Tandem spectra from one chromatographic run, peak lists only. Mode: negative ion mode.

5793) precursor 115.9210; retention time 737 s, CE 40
115.921 | 100; 99.926 | 41

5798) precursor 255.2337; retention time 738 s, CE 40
255.312 | 1; 255.300 | 1; 255.234 | 100; 255.170 | 1

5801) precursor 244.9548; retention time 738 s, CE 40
244.955 | 47; 143.925 | 9; 142.925 | 100

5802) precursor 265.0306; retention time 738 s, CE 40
265.032 | 31; 247.021 | 13; 221.024 | 21; 142.926 | 14; 133.009 | 100; 131.014 | 24; 59.044 | 7

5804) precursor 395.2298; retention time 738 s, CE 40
311.852 | 43; 124.912 | 46; 112.585 | 43; 87.278 | 38; 59.014 | 100

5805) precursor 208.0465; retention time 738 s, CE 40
178.912 | 100; 176.896 | 18; 129.898 | 19; 59.014 | 87

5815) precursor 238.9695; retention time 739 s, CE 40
223.028 | 78; 211.946 | 10; 194.907 | 14; 152.930 | 6; 145.984 | 6; 116.929 | 22; 93.002 | 7; 91.022 | 7; 74.991 | 8; 59.014 | 100

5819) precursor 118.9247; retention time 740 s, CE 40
118.925 | 100; 101.931 | 1; 101.924 | 3; 99.926 | 2

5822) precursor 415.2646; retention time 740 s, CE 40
341.587 | 40; 215.466 | 42; 170.802 | 42; 125.735 | 39; 120.013 | 100; 86.243 | 44; 69.397 | 38; 60.483 | 40; 54.526 | 48

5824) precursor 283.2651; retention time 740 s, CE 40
283.338 | 1; 283.322 | 1; 283.265 | 100; 283.189 | 1

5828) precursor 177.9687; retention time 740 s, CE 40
171.665 | 8; 151.455 | 6; 118.225 | 6; 112.752 | 7; 62.324 | 5; 60.620 | 6; 59.115 | 6; 59.014 | 100; 54.520 | 6

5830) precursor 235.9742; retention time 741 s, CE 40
235.974 | 5; 191.985 | 8; 59.014 | 100

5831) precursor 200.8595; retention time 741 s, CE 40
200.860 | 63; 99.926 | 100; 59.014 | 5

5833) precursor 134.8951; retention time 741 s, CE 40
134.895 | 100; 117.919 | 1; 99.926 | 5; 93.035 | 1; 86.965 | 1

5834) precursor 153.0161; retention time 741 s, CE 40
153.016 | 15; 133.010 | 100; 101.134 | 5

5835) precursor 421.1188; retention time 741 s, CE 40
421.120 | 100; 323.965 | 18; 298.758 | 21; 293.084 | 20; 251.925 | 21; 67.024 | 19

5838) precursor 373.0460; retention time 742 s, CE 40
373.047 | 19; 358.995 | 17; 357.016 | 100; 225.008 | 51; 208.978 | 28; 149.113 | 12; 129.895 | 12; 90.934 | 11; 66.955 | 13; 59.014 | 12

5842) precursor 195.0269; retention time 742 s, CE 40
177.017 | 45; 176.896 | 100; 176.223 | 27; 131.014 | 80; 62.940 | 26; 59.014 | 33

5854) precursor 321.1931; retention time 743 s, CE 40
321.193 | 100; 305.161 | 8; 303.182 | 43; 287.152 | 5; 150.990 | 7; 142.925 | 5; 134.994 | 4; 94.981 | 7; 76.970 | 41; 74.991 | 4

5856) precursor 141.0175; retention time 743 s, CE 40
106.078 | 18; 103.851 | 13; 99.926 | 30; 59.014 | 100

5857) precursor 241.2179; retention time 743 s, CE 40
241.216 | 100; 141.929 | 24; 140.931 | 27; 59.014 | 64

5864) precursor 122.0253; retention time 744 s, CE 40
122.025 | 62; 94.030 | 100; 79.044 | 14; 66.035 | 33

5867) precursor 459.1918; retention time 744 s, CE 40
387.403 | 100; 176.013 | 85; 129.899 | 81

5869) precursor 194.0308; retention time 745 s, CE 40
176.895 | 70; 130.018 | 85; 129.903 | 44; 107.892 | 44; 59.014 | 100

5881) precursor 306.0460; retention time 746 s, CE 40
302.270 | 24; 301.323 | 17; 288.034 | 100; 175.021 | 60; 174.024 | 79; 131.014 | 24; 121.041 | 23

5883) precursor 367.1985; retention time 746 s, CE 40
302.292 | 26; 97.773 | 21; 96.960 | 100; 94.448 | 26; 68.751 | 20; 67.414 | 19; 61.380 | 20

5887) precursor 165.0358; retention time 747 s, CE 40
145.030 | 100; 102.767 | 16; 65.221 | 15; 62.975 | 16

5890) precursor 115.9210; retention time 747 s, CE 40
115.921 | 100; 99.926 | 40

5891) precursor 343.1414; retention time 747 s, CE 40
343.142 | 100; 177.904 | 44; 142.925 | 41; 133.857 | 23; 133.845 | 24; 99.926 | 28; 73.887 | 25

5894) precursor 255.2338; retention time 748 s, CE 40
255.309 | 1; 255.301 | 1; 255.234 | 100; 255.171 | 1

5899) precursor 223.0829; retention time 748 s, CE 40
212.284 | 64; 177.541 | 55; 99.927 | 73; 89.002 | 100; 53.647 | 54

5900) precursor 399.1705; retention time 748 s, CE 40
399.171 | 8; 172.958 | 7; 154.948 | 100

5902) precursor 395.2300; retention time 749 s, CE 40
302.285 | 34; 213.885 | 26; 205.138 | 22; 172.953 | 23; 77.907 | 21; 67.937 | 23; 59.014 | 100

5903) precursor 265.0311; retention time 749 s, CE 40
265.032 | 29; 221.024 | 21; 218.775 | 6; 142.925 | 14; 133.009 | 100; 131.014 | 25; 88.883 | 5

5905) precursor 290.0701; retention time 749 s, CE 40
205.046 | 73; 200.876 | 78; 145.030 | 85; 131.014 | 100; 130.018 | 97; 74.975 | 62

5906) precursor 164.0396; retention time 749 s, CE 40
149.132 | 46; 144.033 | 100; 143.925 | 55; 122.105 | 38; 119.924 | 90; 117.929 | 62; 63.945 | 35

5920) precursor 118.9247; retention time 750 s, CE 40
118.925 | 100; 101.924 | 3; 99.926 | 2

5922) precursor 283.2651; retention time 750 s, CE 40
283.265 | 100; 70.815 | 1

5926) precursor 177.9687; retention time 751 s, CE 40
110.174 | 8; 108.405 | 8; 106.950 | 6; 59.014 | 100

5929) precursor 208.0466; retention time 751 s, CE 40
178.911 | 100; 172.949 | 23; 145.026 | 20; 143.925 | 23; 136.136 | 20; 59.953 | 19; 59.014 | 81; 56.927 | 20

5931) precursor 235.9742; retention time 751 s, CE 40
235.974 | 5; 191.985 | 7; 59.014 | 100

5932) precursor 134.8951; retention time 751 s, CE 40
134.895 | 100; 99.926 | 5

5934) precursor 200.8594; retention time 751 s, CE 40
200.860 | 68; 99.926 | 100

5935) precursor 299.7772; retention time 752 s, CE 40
299.777 | 47; 218.830 | 8; 199.851 | 100; 189.058 | 9

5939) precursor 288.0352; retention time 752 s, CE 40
288.036 | 100; 149.125 | 12; 142.925 | 22; 59.045 | 10

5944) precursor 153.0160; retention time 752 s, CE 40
153.016 | 18; 149.129 | 5; 133.010 | 100; 109.115 | 5

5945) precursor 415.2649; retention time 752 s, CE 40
302.289 | 35; 180.582 | 21; 129.904 | 27; 129.199 | 21; 120.013 | 100; 108.310 | 20; 92.593 | 22; 85.382 | 20; 82.224 | 21; 72.373 | 21

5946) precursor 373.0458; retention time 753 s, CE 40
373.047 | 30; 358.995 | 20; 357.014 | 100; 282.999 | 21; 225.009 | 53; 208.978 | 43; 143.919 | 16; 79.903 | 16

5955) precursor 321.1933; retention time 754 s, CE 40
321.193 | 100; 305.161 | 6; 303.183 | 43; 287.151 | 6; 150.990 | 9; 134.994 | 4; 94.981 | 9; 93.001 | 3; 76.970 | 46; 74.991 | 4

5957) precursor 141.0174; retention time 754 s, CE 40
121.065 | 17; 99.926 | 18; 60.915 | 14; 59.014 | 100

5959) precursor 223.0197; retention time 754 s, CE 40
199.851 | 81; 129.896 | 81; 105.908 | 75; 97.039 | 77; 89.003 | 100; 57.033 | 79

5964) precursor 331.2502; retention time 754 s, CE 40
331.250 | 78; 313.035 | 25; 288.035 | 17; 263.116 | 15; 213.210 | 13; 174.887 | 13; 142.925 | 100; 141.929 | 22; 59.014 | 25; 51.963 | 12

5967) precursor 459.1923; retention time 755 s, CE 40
363.752 | 78; 218.969 | 83; 154.948 | 100; 59.888 | 75

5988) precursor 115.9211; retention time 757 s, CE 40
115.921 | 100; 99.926 | 40

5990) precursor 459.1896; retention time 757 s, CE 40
443.117 | 91; 202.972 | 87; 154.948 | 100; 67.964 | 81; 54.035 | 84

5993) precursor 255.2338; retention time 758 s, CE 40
255.317 | 1; 255.234 | 100; 255.201 | 5; 255.168 | 1

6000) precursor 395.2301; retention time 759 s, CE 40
302.301 | 42; 290.467 | 22; 164.768 | 23; 128.490 | 26; 114.175 | 27; 112.455 | 25; 69.996 | 28; 61.604 | 24; 59.014 | 100; 50.318 | 23

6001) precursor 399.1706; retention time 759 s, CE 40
399.169 | 9; 381.155 | 5; 154.948 | 100

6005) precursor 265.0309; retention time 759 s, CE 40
265.031 | 28; 247.021 | 9; 221.024 | 23; 209.113 | 4; 142.925 | 9; 133.010 | 100; 131.013 | 23; 82.876 | 4

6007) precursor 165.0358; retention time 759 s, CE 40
149.009 | 30; 146.029 | 28; 145.030 | 100; 118.925 | 25; 114.929 | 27; 83.920 | 24; 73.070 | 23

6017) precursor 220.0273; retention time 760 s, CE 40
220.027 | 100; 202.851 | 2; 202.017 | 2; 177.016 | 2; 143.925 | 4; 118.925 | 1; 117.929 | 2; 89.003 | 7; 88.006 | 4; 87.007 | 3

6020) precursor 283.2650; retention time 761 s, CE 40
283.265 | 100; 70.815 | 1

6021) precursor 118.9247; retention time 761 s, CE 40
118.925 | 100; 102.930 | 1; 101.924 | 3; 99.926 | 3

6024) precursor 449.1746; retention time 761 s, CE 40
243.320 | 100; 132.455 | 100; 121.855 | 90; 64.517 | 83; 60.527 | 85; 52.550 | 99

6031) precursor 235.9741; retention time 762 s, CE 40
235.974 | 4; 191.984 | 8; 59.014 | 100

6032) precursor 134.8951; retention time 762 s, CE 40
134.895 | 100; 99.926 | 6

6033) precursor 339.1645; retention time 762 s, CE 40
339.164 | 100; 266.580 | 4; 183.013 | 40; 171.578 | 4; 94.452 | 4; 77.222 | 4; 76.353 | 4; 75.453 | 4; 69.239 | 4; 55.330 | 4

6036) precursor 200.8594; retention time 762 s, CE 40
200.860 | 73; 99.926 | 100

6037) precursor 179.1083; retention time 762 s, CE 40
179.155 | 2; 179.108 | 100; 179.070 | 2

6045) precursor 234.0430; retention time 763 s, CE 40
59.014 | 100

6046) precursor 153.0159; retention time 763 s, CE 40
153.017 | 17; 133.010 | 100; 114.173 | 5; 64.533 | 4

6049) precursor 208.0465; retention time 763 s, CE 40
178.912 | 100; 170.153 | 19; 143.926 | 20; 78.967 | 20; 59.014 | 95; 54.916 | 20

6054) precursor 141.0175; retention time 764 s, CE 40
63.193 | 10; 59.014 | 100; 50.393 | 10

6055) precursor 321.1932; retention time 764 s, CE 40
321.193 | 100; 305.161 | 7; 303.182 | 42; 287.151 | 8; 152.968 | 4; 150.990 | 8; 134.994 | 5; 94.981 | 8; 76.970 | 42; 74.991 | 4

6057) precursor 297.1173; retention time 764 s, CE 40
297.117 | 100; 233.154 | 22; 184.029 | 5; 165.939 | 4; 149.010 | 4; 86.985 | 4; 81.887 | 4

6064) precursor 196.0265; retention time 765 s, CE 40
176.020 | 85; 133.009 | 47; 132.013 | 100

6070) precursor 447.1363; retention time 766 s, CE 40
447.135 | 100; 258.179 | 9; 250.079 | 8; 149.001 | 10; 78.959 | 37

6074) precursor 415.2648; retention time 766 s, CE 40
408.345 | 49; 143.813 | 48; 120.013 | 100; 76.948 | 38; 74.034 | 42

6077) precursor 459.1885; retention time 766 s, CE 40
227.810 | 73; 154.947 | 100; 63.902 | 72; 61.986 | 63

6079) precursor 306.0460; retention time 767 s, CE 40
306.044 | 20; 289.032 | 9; 288.035 | 100; 262.040 | 14; 244.028 | 9; 175.021 | 83; 174.025 | 84; 156.185 | 8; 131.014 | 29; 130.017 | 17

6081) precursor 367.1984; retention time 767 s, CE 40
327.780 | 63; 304.852 | 67; 302.291 | 100; 210.987 | 75; 168.172 | 67; 126.053 | 73; 80.965 | 66

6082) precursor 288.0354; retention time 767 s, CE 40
288.035 | 100; 276.795 | 10; 244.034 | 9; 142.925 | 13

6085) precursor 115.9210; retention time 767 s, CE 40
115.921 | 100; 99.926 | 40

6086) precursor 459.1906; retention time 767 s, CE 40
426.553 | 86; 269.652 | 77; 233.576 | 87; 63.119 | 68; 61.548 | 69; 60.112 | 71; 55.265 | 100

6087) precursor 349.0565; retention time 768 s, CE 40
237.222 | 80; 217.035 | 98; 208.794 | 77; 112.886 | 78; 111.045 | 100

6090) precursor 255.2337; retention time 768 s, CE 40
255.298 | 1; 255.234 | 100; 255.150 | 1

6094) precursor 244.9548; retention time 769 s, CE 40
244.955 | 48; 143.925 | 7; 142.925 | 100

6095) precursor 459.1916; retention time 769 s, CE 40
302.305 | 100; 302.271 | 65; 202.963 | 47; 154.948 | 84; 113.060 | 48; 101.132 | 47; 67.076 | 44

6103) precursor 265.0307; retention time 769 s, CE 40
265.032 | 21; 247.021 | 4; 221.023 | 19; 181.064 | 5; 142.925 | 5; 133.010 | 100; 131.014 | 21; 78.959 | 17

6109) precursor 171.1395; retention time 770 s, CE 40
171.176 | 1; 171.139 | 100; 171.104 | 8; 171.020 | 3

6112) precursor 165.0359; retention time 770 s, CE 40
149.009 | 33; 145.030 | 100; 118.925 | 21; 110.888 | 21; 70.912 | 19

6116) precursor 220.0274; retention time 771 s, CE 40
220.027 | 100; 202.852 | 2; 189.811 | 1; 176.020 | 2; 143.926 | 4; 118.926 | 2; 117.929 | 2; 89.003 | 7; 88.006 | 4; 87.006 | 2

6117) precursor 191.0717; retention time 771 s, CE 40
191.072 | 18; 159.046 | 47; 148.939 | 33; 106.929 | 20; 59.014 | 100

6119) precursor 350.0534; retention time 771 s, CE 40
332.039 | 70; 306.908 | 100; 219.029 | 41; 218.031 | 70; 88.963 | 43

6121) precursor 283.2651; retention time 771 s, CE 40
283.265 | 100; 239.202 | 3

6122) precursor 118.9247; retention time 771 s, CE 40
118.925 | 100; 103.092 | 1; 101.931 | 1; 101.924 | 4; 99.926 | 2; 80.962 | 1; 73.069 | 1; 56.072 | 1

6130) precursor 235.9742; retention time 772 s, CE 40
235.974 | 5; 191.984 | 8; 59.014 | 100

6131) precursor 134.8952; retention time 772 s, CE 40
134.895 | 100; 99.926 | 6

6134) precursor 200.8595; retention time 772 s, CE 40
200.860 | 71; 100.926 | 4; 99.926 | 100

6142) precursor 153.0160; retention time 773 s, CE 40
153.016 | 18; 145.539 | 5; 139.588 | 5; 133.010 | 100; 103.175 | 5; 96.427 | 4; 89.891 | 5; 58.131 | 5; 54.497 | 4

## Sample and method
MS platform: Thermo Q Exactive HF hybrid Orbitrap
Study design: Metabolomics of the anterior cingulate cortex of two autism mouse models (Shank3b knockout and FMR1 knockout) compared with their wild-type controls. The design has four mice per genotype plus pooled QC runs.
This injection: run type: pooled QC; chromatography: Reversed phase; Thermo Hypersil GOLD aQ (100 x 2.1mm,1.9um); material: Brain cortex
Project: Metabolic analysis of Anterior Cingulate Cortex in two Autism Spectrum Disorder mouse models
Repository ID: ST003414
